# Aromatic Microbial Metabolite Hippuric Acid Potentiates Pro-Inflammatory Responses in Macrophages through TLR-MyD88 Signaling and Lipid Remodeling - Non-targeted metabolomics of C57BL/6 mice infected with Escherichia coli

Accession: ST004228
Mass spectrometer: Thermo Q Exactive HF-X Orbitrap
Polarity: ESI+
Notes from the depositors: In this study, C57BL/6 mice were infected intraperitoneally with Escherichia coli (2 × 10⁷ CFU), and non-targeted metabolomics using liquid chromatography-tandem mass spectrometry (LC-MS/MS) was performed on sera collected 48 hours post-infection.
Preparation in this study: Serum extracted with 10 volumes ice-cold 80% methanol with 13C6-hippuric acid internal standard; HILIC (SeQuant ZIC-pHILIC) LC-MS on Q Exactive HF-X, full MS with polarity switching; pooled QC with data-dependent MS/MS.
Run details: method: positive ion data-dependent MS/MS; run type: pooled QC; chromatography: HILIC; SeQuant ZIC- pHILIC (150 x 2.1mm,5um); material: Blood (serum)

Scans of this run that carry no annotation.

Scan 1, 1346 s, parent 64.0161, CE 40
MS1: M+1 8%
54.9164 999

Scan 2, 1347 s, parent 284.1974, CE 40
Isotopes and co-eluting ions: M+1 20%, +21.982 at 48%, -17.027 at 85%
57.0704 813
89.0598 850
278.9463 999

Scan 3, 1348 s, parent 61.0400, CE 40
51.2076 11
61.0399 999

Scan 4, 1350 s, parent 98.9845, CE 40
98.9844 999
99.0445 53
99.0556 289
99.0917 49

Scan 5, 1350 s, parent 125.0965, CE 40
84.0450 457
125.0971 999

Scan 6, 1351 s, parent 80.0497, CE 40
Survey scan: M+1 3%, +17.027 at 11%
53.0392 14
53.9230 8
80.0497 999

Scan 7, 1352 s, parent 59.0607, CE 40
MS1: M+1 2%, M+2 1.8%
59.0495 331
59.0607 999

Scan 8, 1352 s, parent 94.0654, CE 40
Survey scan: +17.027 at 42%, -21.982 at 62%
55.1017 27
69.5429 21
70.4260 22
81.5660 24
94.0654 999

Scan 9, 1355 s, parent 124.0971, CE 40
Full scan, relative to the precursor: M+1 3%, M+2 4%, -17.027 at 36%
83.0603 999
87.0315 779
93.1177 743
103.8529 691
107.0606 874

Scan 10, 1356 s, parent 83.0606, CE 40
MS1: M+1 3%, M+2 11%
55.0546 144
83.0606 999

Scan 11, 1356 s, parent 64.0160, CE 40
58.0647 999

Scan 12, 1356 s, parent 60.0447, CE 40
58.2368 36
60.0447 999

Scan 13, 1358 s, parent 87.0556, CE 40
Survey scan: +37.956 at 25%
70.0654 406
87.0556 999

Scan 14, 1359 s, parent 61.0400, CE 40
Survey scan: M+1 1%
58.9438 7
61.0399 999

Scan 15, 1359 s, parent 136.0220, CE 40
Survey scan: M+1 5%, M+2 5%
109.0109 72
136.0219 999

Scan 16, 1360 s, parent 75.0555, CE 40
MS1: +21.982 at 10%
55.0713 74
57.0339 87
58.0291 999
58.0814 83
75.0555 648

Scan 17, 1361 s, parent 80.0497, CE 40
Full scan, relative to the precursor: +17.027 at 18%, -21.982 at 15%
53.0389 22
80.0497 999

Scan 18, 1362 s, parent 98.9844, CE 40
61.0765 23
71.0494 28
82.0289 30
98.9845 999

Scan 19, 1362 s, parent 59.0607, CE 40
56.3040 20
59.0607 999

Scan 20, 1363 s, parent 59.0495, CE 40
59.0495 306
59.0607 999

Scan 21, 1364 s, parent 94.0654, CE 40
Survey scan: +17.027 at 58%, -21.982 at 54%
64.2546 22
94.0654 999

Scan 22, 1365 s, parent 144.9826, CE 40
62.9294 277
74.0829 252
121.9666 999

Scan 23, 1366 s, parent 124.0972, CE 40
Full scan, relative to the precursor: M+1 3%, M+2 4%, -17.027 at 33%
83.0606 999

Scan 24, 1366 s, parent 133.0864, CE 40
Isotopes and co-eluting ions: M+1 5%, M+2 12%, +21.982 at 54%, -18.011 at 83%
83.8649 302
91.0544 533
105.0702 999

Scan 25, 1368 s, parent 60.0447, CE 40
51.6149 34
60.0448 999

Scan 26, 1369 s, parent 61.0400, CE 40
61.0400 999

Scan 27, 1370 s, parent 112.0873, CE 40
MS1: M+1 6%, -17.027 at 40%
95.0606 999
112.0872 644

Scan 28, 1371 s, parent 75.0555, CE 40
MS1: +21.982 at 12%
52.8182 49
58.0291 999
75.0556 538

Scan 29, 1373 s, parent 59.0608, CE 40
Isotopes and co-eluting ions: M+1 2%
59.0495 369
59.0607 999

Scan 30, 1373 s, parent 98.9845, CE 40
82.0292 27
98.9845 999

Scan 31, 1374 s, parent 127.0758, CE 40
53.0746 491
69.0339 447
81.0702 723
106.1158 440
127.0740 999

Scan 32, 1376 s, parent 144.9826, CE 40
50.8229 237
55.3155 251
59.7171 242
109.3340 226
121.9666 999
137.8130 273

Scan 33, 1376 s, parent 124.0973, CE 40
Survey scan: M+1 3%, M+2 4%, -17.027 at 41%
62.9541 488
68.8980 546
83.0606 999
107.0605 613

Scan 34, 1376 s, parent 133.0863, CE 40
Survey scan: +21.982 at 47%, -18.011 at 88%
105.0700 999

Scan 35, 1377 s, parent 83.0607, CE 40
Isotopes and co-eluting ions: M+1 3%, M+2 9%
55.0545 145
83.0606 999

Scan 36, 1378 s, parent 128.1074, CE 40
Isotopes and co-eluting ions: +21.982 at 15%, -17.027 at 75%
82.0652 392
128.1070 999

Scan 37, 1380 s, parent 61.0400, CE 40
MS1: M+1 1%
61.0400 999

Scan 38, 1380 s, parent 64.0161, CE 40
56.4948 999

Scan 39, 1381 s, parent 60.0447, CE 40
60.0448 999
60.0559 232
60.0811 320

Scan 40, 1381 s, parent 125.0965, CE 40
55.0545 369
66.9593 303
68.0845 364
70.8970 305
84.0808 341
125.0962 999

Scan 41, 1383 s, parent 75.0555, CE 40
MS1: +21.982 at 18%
50.8362 60
58.0291 999
75.0555 586

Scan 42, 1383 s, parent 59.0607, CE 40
59.0495 311
59.0607 999

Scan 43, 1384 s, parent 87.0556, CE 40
51.1843 370
52.7359 378
87.0554 999

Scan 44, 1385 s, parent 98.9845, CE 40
71.0495 26
88.8907 26
98.9845 999

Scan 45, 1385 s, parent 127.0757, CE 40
69.9739 419
81.0701 901
82.0657 457
109.0637 475
127.0741 999

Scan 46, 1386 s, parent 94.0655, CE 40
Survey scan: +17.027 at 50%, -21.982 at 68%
55.6919 21
78.4289 20
89.3293 20
94.0654 999

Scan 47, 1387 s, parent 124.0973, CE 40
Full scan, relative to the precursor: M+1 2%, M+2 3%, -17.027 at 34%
83.0604 999

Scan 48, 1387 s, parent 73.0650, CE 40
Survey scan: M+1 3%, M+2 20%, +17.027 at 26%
55.0547 66
73.0651 999

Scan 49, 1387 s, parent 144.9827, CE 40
54.6224 306
71.0703 264
71.4936 297
79.1301 311
101.4326 338
102.4012 280
121.9667 999
127.3356 292

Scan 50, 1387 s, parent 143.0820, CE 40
58.5166 58
61.8653 55
71.6677 59
72.5705 63
99.5684 60
115.0868 160
143.0820 999

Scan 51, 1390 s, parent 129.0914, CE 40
94.0179 999

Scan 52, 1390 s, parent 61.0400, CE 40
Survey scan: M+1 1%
61.0400 999

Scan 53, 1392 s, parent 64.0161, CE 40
60.1137 999

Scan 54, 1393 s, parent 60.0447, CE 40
51.0440 42
60.0447 999

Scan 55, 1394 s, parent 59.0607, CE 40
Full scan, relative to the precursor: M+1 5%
53.7965 16
59.0608 999

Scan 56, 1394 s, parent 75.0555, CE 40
51.8022 47
57.0341 50
58.0291 999
64.4333 50
75.0556 605

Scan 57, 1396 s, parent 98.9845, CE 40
69.9762 23
80.9738 24
98.9845 999

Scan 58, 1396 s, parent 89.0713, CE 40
71.0687 271
71.9423 73
72.0446 999
72.0811 150
89.0719 224

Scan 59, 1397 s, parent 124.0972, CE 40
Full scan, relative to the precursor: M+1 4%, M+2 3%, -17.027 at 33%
57.9759 699
72.1033 887
77.9490 763
83.0605 999

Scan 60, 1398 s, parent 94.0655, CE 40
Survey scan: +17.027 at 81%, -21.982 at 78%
51.3689 18
55.6694 20
56.0966 20
88.7312 21
88.8060 20
94.0654 999
